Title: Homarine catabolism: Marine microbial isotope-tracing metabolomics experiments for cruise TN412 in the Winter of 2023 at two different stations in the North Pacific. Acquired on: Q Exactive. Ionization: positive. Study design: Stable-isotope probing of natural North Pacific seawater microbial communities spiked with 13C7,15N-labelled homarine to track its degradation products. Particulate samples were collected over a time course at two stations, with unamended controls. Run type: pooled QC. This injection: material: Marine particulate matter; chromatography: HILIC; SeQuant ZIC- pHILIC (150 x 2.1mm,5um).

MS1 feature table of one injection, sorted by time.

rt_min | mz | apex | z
8.43 | 137.046 | 2.7e5 | -
8.43 | 94.546 | 6.8e4 | -
8.43 | 206.025 | 3.4e4 | -
8.44 | 269.088 | 5.5e4 | -
8.44 | 138.043 | 3.2e4 | -
8.46 | 152.071 | 4.3e4 | -
8.47 | 160.097 | 2.2e5 | -
8.47 | 291.070 | 7.6e4 | -
8.47 | 148.039 | 3.6e4 | -
8.47 | 282.030 | 3.3e4 | -
8.50 | 85.077 | 3.3e5 | -
8.50 | 149.082 | 3.3e5 | -
8.50 | 117.066 | 3.1e5 | -
8.50 | 113.071 | 3.1e5 | -
8.50 | 152.082 | 2.7e5 | -
8.50 | 164.093 | 2.6e5 | -
8.50 | 138.066 | 2.4e5 | -
8.50 | 166.098 | 2.4e5 | -
8.50 | 128.082 | 2.3e5 | -
8.50 | 114.066 | 2.3e5 | -
8.50 | 100.051 | 2.3e5 | -
8.50 | 139.098 | 2.1e5 | -
8.50 | 115.087 | 2.0e5 | -
8.50 | 108.056 | 2.0e5 | -
8.50 | 178.108 | 2.0e5 | -
8.50 | 127.087 | 1.9e5 | -
8.50 | 89.071 | 1.8e5 | -
8.50 | 109.076 | 1.7e5 | -
8.50 | 111.092 | 1.7e5 | -
8.50 | 165.114 | 1.7e5 | -
8.50 | 176.093 | 1.6e5 | -
8.50 | 146.076 | 1.6e5 | -
8.50 | 153.077 | 1.6e5 | -
8.50 | 100.040 | 1.3e5 | -
8.50 | 141.066 | 1.3e5 | -
8.50 | 129.066 | 1.2e5 | -
8.50 | 195.088 | 1.1e5 | -
8.50 | 195.123 | 1.0e5 | -
8.50 | 85.040 | 9.7e4 | -
8.50 | 135.067 | 8.6e4 | -
8.50 | 236.114 | 8.0e4 | -
8.50 | 161.092 | 5.9e4 | -
8.50 | 230.140 | 5.8e4 | -
8.50 | 114.055 | 4.3e4 | -
8.50 | 160.108 | 3.5e4 | -
8.50 | 186.124 | 3.5e4 | -
8.52 | 159.157 | 4.7e4 | -
8.52 | 166.086 | 3.4e4 | -
8.54 | 123.021 | 5.0e4 | -
8.55 | 234.185 | 3.8e4 | -
8.55 | 112.421 | 3.3e4 | -
8.55 | 111.805 | 3.3e4 | -
8.57 | 113.000 | 6.1e4 | -
8.58 | 188.071 | 8.4e4 | -
8.58 | 166.050 | 4.9e4 | -
8.58 | 215.088 | 3.4e4 | -
8.58 | 276.054 | 3.2e4 | -
8.60 | 93.070 | 1.1e5 | -
8.60 | 201.025 | 5.3e4 | -
8.60 | 102.128 | 3.4e4 | -
8.61 | 113.109 | 1.4e5 | -
8.61 | 205.097 | 6.8e4 | -
8.66 | 221.023 | 3.7e4 | -
8.67 | 188.038 | 4.0e4 | -
8.67 | 238.988 | 3.4e4 | -
8.69 | 136.087 | 3.7e5 | -
8.69 | 126.066 | 3.6e5 | -
8.69 | 99.067 | 3.3e5 | -
8.69 | 163.098 | 2.9e5 | -
8.69 | 152.082 | 2.6e5 | -
8.69 | 117.066 | 2.3e5 | -
8.69 | 138.066 | 2.2e5 | -
8.69 | 128.082 | 2.1e5 | -
8.69 | 114.066 | 2.0e5 | -
8.69 | 166.098 | 1.9e5 | -
8.69 | 108.056 | 1.6e5 | -
8.69 | 139.098 | 1.5e5 | -
8.69 | 109.076 | 1.4e5 | -
8.69 | 153.077 | 1.3e5 | -
8.69 | 100.051 | 1.3e5 | -
8.69 | 127.087 | 1.3e5 | -
8.69 | 148.087 | 1.2e5 | -
8.69 | 111.092 | 1.2e5 | -
8.69 | 87.092 | 8.5e4 | -
8.69 | 176.128 | 8.5e4 | -
8.69 | 204.124 | 7.0e4 | -
8.69 | 347.145 | 6.0e4 | -
8.69 | 228.124 | 5.3e4 | -
8.70 | 186.113 | 1.6e5 | -
8.70 | 333.081 | 3.5e4 | -
8.72 | 194.085 | 3.7e5 | -
8.72 | 114.128 | 3.5e4 | -
8.72 | 245.096 | 3.5e4 | -
8.72 | 153.139 | 3.3e4 | -
8.73 | 244.935 | 4.2e4 | -
8.75 | 109.102 | 3.2e4 | -
8.76 | 125.071 | 3.6e5 | -
8.76 | 116.082 | 3.5e5 | -
8.76 | 167.093 | 3.4e5 | -
8.76 | 194.104 | 3.4e5 | -
8.76 | 152.082 | 3.3e5 | -
8.76 | 193.108 | 3.2e5 | -
8.76 | 128.082 | 3.2e5 | -
8.76 | 169.108 | 3.1e5 | -
8.76 | 100.051 | 3.0e5 | -
8.76 | 138.066 | 2.9e5 | -
8.76 | 175.098 | 2.9e5 | -
8.76 | 164.093 | 2.9e5 | -
8.76 | 114.066 | 2.9e5 | -
8.76 | 178.108 | 2.8e5 | -
8.76 | 181.108 | 2.8e5 | -
8.76 | 208.119 | 2.7e5 | -
8.76 | 115.087 | 2.7e5 | -
8.76 | 166.098 | 2.7e5 | -
8.76 | 220.119 | 2.6e5 | -
8.76 | 89.071 | 2.6e5 | -
8.76 | 130.098 | 2.6e5 | -
8.76 | 74.061 | 2.5e5 | -
8.76 | 139.098 | 2.5e5 | -
8.76 | 127.087 | 2.3e5 | -
8.76 | 145.097 | 2.2e5 | -
8.76 | 232.119 | 2.2e5 | -
8.76 | 131.082 | 2.2e5 | -
8.76 | 153.077 | 2.2e5 | -
8.76 | 176.093 | 2.2e5 | -
8.76 | 111.092 | 2.1e5 | -
8.76 | 165.114 | 2.0e5 | -
8.76 | 206.104 | 2.0e5 | -
8.76 | 87.092 | 2.0e5 | -
8.76 | 146.076 | 1.9e5 | -
8.76 | 217.120 | 1.9e5 | -
8.76 | 126.103 | 1.9e5 | -
8.76 | 164.082 | 1.9e5 | -
8.76 | 184.108 | 1.8e5 | -
8.76 | 109.076 | 1.8e5 | -
8.76 | 100.040 | 1.8e5 | -
8.76 | 103.087 | 1.7e5 | -
8.76 | 138.103 | 1.7e5 | -
8.76 | 191.093 | 1.7e5 | -
8.76 | 168.113 | 1.6e5 | -
8.76 | 129.066 | 1.6e5 | -
8.76 | 87.056 | 1.6e5 | -
8.76 | 142.061 | 1.6e5 | -
8.76 | 168.077 | 1.5e5 | -
8.76 | 60.045 | 1.5e5 | -
8.76 | 177.114 | 1.5e5 | -
8.76 | 142.098 | 1.4e5 | -
8.76 | 141.066 | 1.4e5 | -
8.76 | 81.045 | 1.4e5 | -
8.76 | 187.098 | 1.2e5 | -
8.76 | 144.077 | 1.2e5 | -
8.76 | 172.108 | 1.1e5 | -
8.76 | 99.092 | 1.1e5 | -
8.76 | 236.114 | 1.1e5 | -
8.76 | 195.124 | 1.0e5 | -
8.76 | 85.040 | 9.8e4 | -
8.76 | 111.067 | 9.5e4 | -
8.76 | 233.114 | 9.4e4 | -
8.76 | 192.088 | 8.6e4 | -
8.76 | 127.050 | 8.2e4 | -
8.76 | 84.045 | 8.2e4 | -
8.76 | 71.061 | 8.0e4 | -
8.76 | 139.061 | 8.0e4 | -
8.76 | 217.108 | 7.5e4 | -
8.76 | 114.055 | 7.4e4 | -
8.76 | 103.051 | 7.0e4 | -
8.76 | 72.045 | 6.5e4 | -
8.76 | 162.077 | 6.0e4 | -
8.76 | 118.062 | 6.0e4 | -
8.76 | 125.090 | 5.5e4 | -
8.76 | 273.146 | 5.5e4 | -
8.76 | 129.077 | 5.4e4 | -
8.76 | 198.124 | 5.0e4 | -
8.76 | 91.051 | 4.4e4 | -
8.76 | 172.072 | 4.2e4 | -
8.76 | 201.113 | 4.2e4 | -
8.76 | 159.076 | 4.1e4 | -
8.76 | 186.124 | 3.9e4 | -
8.76 | 230.140 | 3.7e4 | -
8.78 | 130.159 | 7.5e4 | -
8.80 | 182.067 | 1.9e5 | -
8.80 | 187.108 | 3.5e4 | -
8.81 | 86.061 | 3.6e5 | -
8.81 | 246.135 | 6.6e4 | -
8.81 | 159.030 | 4.3e4 | -
8.81 | 101.108 | 3.8e4 | -
8.81 | 125.020 | 3.5e4 | -
8.83 | 156.077 | 3.1e5 | -
8.83 | 165.077 | 2.7e5 | -
8.83 | 112.051 | 2.6e5 | -
8.83 | 143.082 | 2.5e5 | -
8.83 | 111.056 | 2.3e5 | -
8.83 | 108.056 | 2.3e5 | -
8.83 | 202.109 | 2.0e5 | -
8.83 | 161.082 | 2.0e5 | -
8.83 | 148.087 | 1.6e5 | -
8.83 | 195.088 | 1.5e5 | -
8.83 | 134.071 | 1.3e5 | -
8.83 | 139.087 | 1.3e5 | -
8.83 | 124.051 | 1.2e5 | -
